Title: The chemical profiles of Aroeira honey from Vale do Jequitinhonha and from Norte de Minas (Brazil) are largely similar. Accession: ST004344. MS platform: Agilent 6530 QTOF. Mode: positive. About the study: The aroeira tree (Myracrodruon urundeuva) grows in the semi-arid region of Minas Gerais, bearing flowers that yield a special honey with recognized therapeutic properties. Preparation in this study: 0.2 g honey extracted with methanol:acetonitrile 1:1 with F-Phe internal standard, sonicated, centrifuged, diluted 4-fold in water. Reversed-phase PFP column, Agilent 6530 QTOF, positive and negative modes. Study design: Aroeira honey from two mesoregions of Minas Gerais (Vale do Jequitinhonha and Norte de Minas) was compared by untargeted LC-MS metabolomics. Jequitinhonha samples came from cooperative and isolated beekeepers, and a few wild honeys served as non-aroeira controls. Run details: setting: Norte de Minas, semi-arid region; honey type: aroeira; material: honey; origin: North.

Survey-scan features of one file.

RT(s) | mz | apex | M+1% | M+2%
518 | 227.126 | 9.7e3 | 12 | -
519 | 353.122 | 5.2e3 | 24 | -
519 | 317.114 | 9.4e3 | 25 | -
520 | 384.156 | 1.0e4 | 27 | -
520 | 324.135 | 8.9e3 | 26 | -
520 | 331.130 | 1.0e4 | 22 | -
521 | 121.051 | 6.7e3 | - | -
523 | 275.147 | 5.2e3 | - | -
524 | 373.184 | 5.8e3 | 23 | -
524 | 259.108 | 9.5e3 | 15 | -
525 | 289.119 | 1.2e5 | 18 | 3
526 | 106.066 | 7.3e3 | - | -
527 | 293.100 | 9.0e3 | 22 | -
529 | 371.169 | 2.0e4 | 22 | -
530 | 227.126 | 6.9e4 | 10 | 2
531 | 425.149 | 9.2e3 | 25 | -
532 | 249.008 | 2.3e4 | 13 | 3
532 | 385.060 | 2.1e4 | 18 | 5
532 | 187.037 | 2.1e4 | 10 | 8
532 | 227.030 | 1.5e4 | 11 | -
532 | 102.005 | 1.1e4 | - | -
532 | 221.012 | 1.1e4 | - | -
532 | 170.031 | 8.2e3 | 20 | -
532 | 188.987 | 7.3e3 | - | -
532 | 137.060 | 1.3e5 | 9 | 1
532 | 109.065 | 7.7e4 | 10 | -
532 | 165.055 | 7.0e4 | 13 | 2
532 | 585.129 | 2.9e4 | 29 | 9
532 | 233.030 | 1.0e4 | 26 | 20
532 | 184.029 | 1.0e4 | 30 | -
532 | 567.119 | 7.8e3 | 32 | -
532 | 144.996 | 7.0e3 | - | -
532 | 121.063 | 6.0e3 | - | -
532 | 236.985 | 5.5e3 | - | -
532 | 401.033 | 5.2e3 | 19 | -
532 | 264.980 | 4.8e3 | - | -
533 | 159.042 | 5.6e3 | - | -
533 | 373.184 | 5.2e3 | 16 | -
533 | 607.111 | 4.7e3 | 29 | -
534 | 303.135 | 5.2e4 | 20 | -
534 | 289.126 | 1.7e4 | 16 | -
534 | 285.124 | 7.1e3 | - | -
535 | 144.081 | 9.1e4 | 13 | -
535 | 132.081 | 3.0e4 | 10 | -
536 | 130.065 | 5.3e3 | 18 | -
536 | 293.100 | 1.2e4 | 20 | -
538 | 349.184 | 2.3e4 | 19 | 4
539 | 146.060 | 5.1e5 | 10 | 1
540 | 211.131 | 4.1e4 | 11 | -
540 | 273.102 | 8.9e3 | - | -
540 | 153.128 | 5.1e3 | 11 | -
540 | 227.126 | 1.7e4 | 12 | -
540 | 135.117 | 5.1e3 | - | -
541 | 130.159 | 5.3e4 | 10 | -
542 | 209.115 | 7.0e3 | 11 | -
543 | 333.145 | 5.9e3 | - | -
544 | 299.103 | 5.2e3 | 19 | -
546 | 121.051 | 7.6e3 | 11 | -
546 | 303.135 | 4.8e4 | 16 | -
546 | 285.124 | 6.1e3 | 21 | -
550 | 373.184 | 2.4e4 | 18 | 3
550 | 227.126 | 1.7e4 | 15 | -
550 | 244.097 | 1.0e4 | 24 | -
551 | 257.124 | 1.2e4 | 25 | -
551 | 445.265 | 7.6e3 | 36 | 20
552 | 211.131 | 2.0e5 | 11 | 1
552 | 451.214 | 1.5e5 | 20 | 35
552 | 273.102 | 4.7e4 | 14 | 3
552 | 461.243 | 4.3e4 | 26 | 6
552 | 135.117 | 2.3e4 | 14 | -
552 | 153.128 | 1.9e4 | 13 | -
552 | 190.112 | 1.8e4 | 23 | -
552 | 513.214 | 1.3e4 | 25 | 7
552 | 209.085 | 1.3e4 | 16 | -
552 | 467.189 | 1.0e4 | 25 | 39
552 | 127.007 | 9.9e3 | - | -
552 | 321.031 | 8.6e3 | - | -
552 | 181.106 | 6.7e3 | 24 | -
552 | 323.030 | 5.7e3 | - | -
552 | 279.048 | 5.4e3 | 13 | 46
552 | 271.065 | 5.3e3 | - | -
552 | 199.116 | 5.3e3 | - | -
552 | 478.234 | 5.0e3 | 22 | -
552 | 509.172 | 4.7e3 | 31 | 58
552 | 435.237 | 2.1e4 | 40 | 50
552 | 263.073 | 1.9e4 | 12 | 29
552 | 107.085 | 1.1e4 | - | -
552 | 195.157 | 7.7e3 | 15 | -
552 | 325.073 | 6.5e3 | - | -
552 | 255.092 | 5.2e3 | 21 | -
552 | 247.095 | 5.1e3 | - | -
554 | 229.097 | 9.1e3 | - | -
556 | 225.110 | 1.8e4 | 14 | -
556 | 106.066 | 6.1e3 | - | -
558 | 209.116 | 2.4e4 | 11 | -
561 | 144.081 | 1.7e4 | 13 | -
561 | 194.974 | 6.3e3 | - | -
562 | 135.044 | 9.0e4 | 9 | -
562 | 225.014 | 1.2e4 | 18 | -
562 | 107.049 | 5.1e3 | - | -
562 | 218.997 | 6.9e3 | 14 | -
562 | 265.004 | 6.3e3 | - | -
562 | 399.041 | 5.2e3 | 23 | -
564 | 273.123 | 4.9e3 | 29 | -
565 | 393.211 | 1.9e4 | 16 | -
567 | 323.111 | 1.1e4 | 20 | -
568 | 333.152 | 1.9e4 | 16 | 9
569 | 287.140 | 1.6e4 | 17 | -
569 | 273.096 | 8.1e3 | - | -
570 | 409.184 | 1.1e4 | 28 | -
571 | 272.092 | 1.9e4 | - | -
571 | 121.060 | 8.4e3 | - | -
574 | 135.044 | 1.0e4 | 11 | -
574 | 323.112 | 6.5e3 | - | -
575 | 144.044 | 2.9e4 | 14 | -
575 | 190.050 | 1.5e4 | 15 | -
577 | 457.197 | 8.7e3 | - | -
578 | 144.081 | 4.6e4 | 12 | -
578 | 146.060 | 7.7e3 | 13 | -
579 | 144.175 | 2.6e4 | 12 | -
579 | 289.162 | 5.0e3 | 23 | -
581 | 181.076 | 5.0e3 | 21 | -
581 | 171.092 | 7.3e3 | 19 | -
582 | 309.124 | 1.7e4 | 22 | -
582 | 199.087 | 9.7e3 | 11 | -
583 | 169.076 | 9.8e4 | 12 | -
584 | 106.065 | 6.9e3 | - | -
584 | 302.143 | 6.1e3 | - | -
586 | 513.159 | 4.8e3 | 28 | -
588 | 283.108 | 1.6e4 | - | -
588 | 371.168 | 1.1e4 | 19 | -
588 | 437.236 | 1.8e4 | 22 | -
589 | 121.063 | 1.6e4 | 13 | -
589 | 351.105 | 3.1e4 | 17 | 5
589 | 243.113 | 1.0e4 | 21 | -
590 | 302.140 | 5.2e3 | - | -
590 | 384.156 | 1.5e4 | 24 | -
590 | 324.134 | 4.7e3 | - | -
592 | 457.198 | 8.6e3 | 31 | -
592 | 273.124 | 6.1e3 | - | -
593 | 339.134 | 3.0e4 | 26 | 6
596 | 377.178 | 1.4e4 | 22 | 5
596 | 174.055 | 9.2e3 | 15 | -
596 | 209.117 | 7.8e3 | 18 | -
596 | 499.143 | 6.1e3 | 28 | -
596 | 249.110 | 1.3e4 | 15 | -
597 | 337.090 | 5.7e3 | 21 | -
599 | 130.065 | 5.9e3 | - | -
600 | 295.145 | 2.3e4 | 22 | 4
600 | 324.124 | 1.1e4 | 25 | -
600 | 158.060 | 7.7e3 | - | -
600 | 307.144 | 6.6e3 | 31 | -
602 | 106.065 | 5.8e3 | - | -
602 | 317.121 | 1.2e4 | 17 | -
604 | 170.057 | 1.6e4 | 9 | -
604 | 179.071 | 4.8e3 | - | -
605 | 397.140 | 9.8e3 | 25 | -
605 | 121.064 | 1.7e4 | - | -
605 | 271.086 | 8.5e3 | 14 | 12
606 | 209.115 | 5.0e3 | 20 | -
606 | 339.135 | 6.4e5 | 20 | 3
606 | 361.116 | 1.8e4 | 21 | -
606 | 293.128 | 9.2e3 | 20 | -
606 | 355.173 | 6.6e3 | 26 | -
607 | 311.113 | 6.1e3 | - | -
607 | 175.087 | 6.0e3 | - | -
608 | 351.105 | 4.0e4 | 18 | 4
608 | 120.080 | 9.8e3 | - | -
609 | 481.262 | 1.6e4 | 22 | 5
611 | 309.160 | 5.4e3 | - | -
612 | 371.168 | 1.2e4 | 24 | -
615 | 106.065 | 6.2e3 | - | -
615 | 211.130 | 1.5e4 | 15 | -
616 | 172.039 | 9.5e3 | 17 | -
616 | 337.090 | 1.2e4 | 23 | -
617 | 324.123 | 1.0e4 | 28 | -
617 | 158.060 | 8.4e3 | - | -
617 | 207.138 | 1.3e4 | 12 | -
617 | 247.131 | 1.3e4 | 10 | -
617 | 123.081 | 7.3e3 | 13 | -
617 | 149.096 | 5.1e3 | - | -
618 | 421.204 | 1.1e4 | 19 | 8
618 | 355.173 | 9.9e3 | 22 | -
620 | 226.097 | 1.1e4 | - | -
622 | 213.102 | 1.0e4 | 15 | -
622 | 195.092 | 8.0e3 | 20 | -
623 | 283.108 | 6.3e3 | 20 | -
624 | 106.065 | 8.7e3 | - | -
625 | 207.138 | 8.3e3 | 19 | -
625 | 150.026 | 5.0e3 | - | -
625 | 120.081 | 5.2e3 | - | -
626 | 922.011 | 1.9e4 | 22 | -
626 | 525.289 | 1.2e4 | 24 | 8
627 | 213.043 | 8.7e3 | 9 | -
627 | 183.091 | 6.2e3 | - | -
628 | 247.131 | 1.0e4 | 16 | -
628 | 117.110 | 6.7e3 | 10 | -
629 | 361.147 | 1.0e4 | 18 | -
630 | 116.107 | 9.9e4 | - | -
631 | 209.115 | 5.2e3 | 14 | -
636 | 239.089 | 9.8e3 | - | -
638 | 149.059 | 2.1e4 | 13 | -
638 | 205.017 | 1.2e4 | 13 | -
638 | 251.022 | 1.1e4 | 13 | -
638 | 465.231 | 8.4e3 | 27 | -
638 | 251.124 | 5.0e3 | 13 | -
638 | 109.065 | 4.7e3 | - | -
638 | 121.064 | 9.3e4 | 9 | -
641 | 106.064 | 7.2e3 | - | -
642 | 569.315 | 9.9e3 | 26 | 9
643 | 241.045 | 9.5e3 | - | -
643 | 314.129 | 8.2e3 | - | -
643 | 207.032 | 4.8e3 | 16 | -
643 | 189.021 | 1.1e4 | - | -
643 | 235.027 | 8.6e3 | 13 | -
643 | 241.043 | 7.9e3 | 14 | -
643 | 137.059 | 6.4e3 | - | -
643 | 431.101 | 6.3e3 | 27 | -
644 | 133.064 | 5.3e3 | - | -
645 | 317.156 | 6.6e3 | 18 | -
646 | 130.064 | 1.5e4 | 12 | -
646 | 283.107 | 1.2e4 | 16 | -
646 | 118.064 | 5.4e3 | - | -
650 | 223.132 | 1.9e4 | 17 | -
650 | 245.114 | 6.3e3 | 20 | -
651 | 205.121 | 4.9e3 | 18 | -
651 | 405.173 | 7.9e3 | 17 | -
652 | 243.119 | 6.9e3 | - | -
654 | 455.181 | 1.1e4 | 29 | 6
656 | 509.256 | 6.6e3 | 28 | -
657 | 385.146 | 9.3e3 | 26 | -
657 | 613.341 | 6.1e3 | 31 | -
658 | 303.119 | 5.9e4 | 17 | 3
658 | 123.080 | 1.8e4 | 12 | -
658 | 165.090 | 9.1e3 | - | -
658 | 263.126 | 6.2e3 | 20 | -
658 | 319.085 | 6.1e3 | 24 | -
661 | 355.172 | 4.7e3 | - | -
665 | 397.139 | 5.3e3 | 25 | 15
667 | 385.146 | 1.2e4 | 22 | -
667 | 369.144 | 7.2e3 | - | -
668 | 185.114 | 1.4e4 | 13 | -
669 | 273.167 | 1.1e4 | 15 | -
669 | 106.064 | 6.1e3 | - | -
670 | 449.198 | 5.4e3 | 31 | -
671 | 353.156 | 4.1e4 | 17 | 5
671 | 683.325 | 9.1e3 | 38 | -
671 | 369.131 | 9.0e3 | 21 | 12
671 | 293.128 | 8.3e3 | 23 | -
673 | 501.186 | 9.4e3 | 32 | 10
673 | 387.162 | 6.5e3 | - | -
675 | 121.051 | 6.4e3 | - | -
678 | 107.072 | 6.7e3 | - | -
680 | 106.064 | 7.6e3 | - | -
681 | 355.172 | 4.3e4 | 18 | 5
682 | 455.181 | 1.2e4 | 26 | -
684 | 413.264 | 9.8e3 | - | -
684 | 387.159 | 6.6e3 | - | -
685 | 121.062 | 1.7e5 | 10 | -
685 | 371.078 | 8.5e4 | 22 | 5
685 | 205.015 | 6.8e4 | 10 | -
685 | 355.101 | 2.9e4 | 30 | 21
685 | 251.021 | 1.8e4 | 15 | -
685 | 230.064 | 1.5e4 | - | -
685 | 393.060 | 1.1e4 | 23 | 6
685 | 262.014 | 8.2e3 | 13 | -
685 | 246.041 | 7.9e3 | 13 | -
685 | 211.032 | 7.8e3 | 16 | 20
685 | 537.141 | 7.7e3 | 32 | -
685 | 235.043 | 6.7e3 | 27 | -
685 | 231.065 | 5.2e3 | - | -
685 | 122.095 | 2.8e4 | - | -
685 | 375.145 | 7.5e3 | 29 | -
685 | 193.117 | 6.0e3 | - | -
685 | 387.050 | 5.8e3 | 19 | 16
687 | 265.095 | 1.6e4 | - | -
689 | 218.209 | 5.6e3 | - | -
689 | 118.062 | 2.3e5 | 8 | -
689 | 146.057 | 1.1e5 | 10 | 1
689 | 117.054 | 1.7e4 | - | -
690 | 281.172 | 1.5e4 | 19 | 6
693 | 314.136 | 1.9e4 | - | -
693 | 268.130 | 7.5e3 | 25 | -
695 | 415.161 | 4.7e4 | 21 | 5
695 | 399.184 | 2.8e4 | 34 | 22
695 | 211.089 | 2.4e4 | - | -
695 | 233.073 | 2.0e4 | 12 | -
695 | 125.093 | 1.7e4 | 12 | -
695 | 139.004 | 1.1e4 | - | -
695 | 209.045 | 1.1e4 | 9 | -
695 | 437.144 | 7.8e3 | 25 | -
695 | 243.028 | 7.6e3 | 22 | 21
695 | 421.168 | 5.1e3 | 41 | -
695 | 225.017 | 4.9e3 | 24 | 23
695 | 603.267 | 4.8e3 | 32 | -
695 | 625.246 | 4.8e3 | 34 | -
695 | 227.056 | 4.7e4 | 11 | 2
695 | 107.076 | 6.5e3 | - | -
695 | 387.188 | 4.9e3 | - | -
700 | 211.061 | 8.1e3 | - | -
701 | 109.098 | 6.9e3 | 11 | -
702 | 130.120 | 1.8e4 | 11 | -
703 | 277.131 | 7.3e3 | 19 | -
707 | 293.126 | 9.3e3 | 19 | -
707 | 121.048 | 6.7e3 | - | -
707 | 393.114 | 5.1e3 | - | -
708 | 301.139 | 5.9e4 | 19 | 3
708 | 922.010 | 1.9e4 | 19 | -
708 | 106.063 | 7.2e3 | - | -
708 | 190.999 | 6.1e4 | 9 | 2
708 | 135.041 | 5.2e4 | 10 | -
708 | 343.047 | 2.9e4 | 16 | -
708 | 216.047 | 1.1e4 | - | -
708 | 327.069 | 9.3e3 | 34 | 25
708 | 237.004 | 5.5e3 | - | -
708 | 234.059 | 5.3e3 | - | -
708 | 250.036 | 5.2e3 | - | -
709 | 109.062 | 1.3e4 | 14 | -
709 | 153.052 | 7.4e3 | 15 | -
709 | 247.998 | 6.9e3 | 20 | -
709 | 321.122 | 8.1e3 | - | -
710 | 267.117 | 2.2e4 | 15 | -
713 | 345.150 | 1.4e4 | 15 | -
713 | 137.057 | 5.4e3 | 17 | -
717 | 347.117 | 7.7e3 | - | -
717 | 107.071 | 7.4e3 | - | -
718 | 309.128 | 6.1e3 | 25 | -
718 | 347.082 | 6.7e3 | - | -
719 | 178.083 | 1.3e4 | 18 | -
719 | 277.131 | 1.2e4 | 21 | -
719 | 375.196 | 8.1e3 | 31 | -
719 | 351.093 | 5.8e3 | - | -
719 | 323.137 | 5.7e4 | 24 | 5
719 | 132.078 | 7.6e3 | 17 | -
719 | 305.127 | 5.5e3 | 32 | -
720 | 334.104 | 1.7e4 | - | -
721 | 333.102 | 7.7e4 | - | -
721 | 135.042 | 6.8e3 | - | -
721 | 335.102 | 5.2e3 | - | -
722 | 377.109 | 7.3e3 | 21 | -
722 | 367.163 | 6.8e3 | - | -
723 | 149.024 | 1.4e4 | - | -
723 | 323.140 | 4.8e3 | - | -
724 | 128.951 | 1.9e4 | - | -
724 | 172.977 | 1.7e4 | - | -
724 | 126.971 | 7.7e3 | - | -
724 | 110.007 | 7.1e3 | - | -
724 | 113.963 | 6.7e3 | - | -
724 | 184.986 | 5.5e3 | - | -
725 | 141.959 | 2.6e4 | 16 | 41
725 | 267.063 | 2.0e4 | 22 | -
726 | 308.090 | 3.0e4 | 20 | -
726 | 211.094 | 8.5e3 | - | -
726 | 355.129 | 6.1e3 | 24 | -
726 | 185.117 | 4.8e3 | - | -
727 | 125.986 | 1.5e4 | - | -
727 | 203.053 | 1.0e4 | 10 | -
727 | 333.105 | 3.8e4 | 22 | -
727 | 122.097 | 1.2e4 | - | -
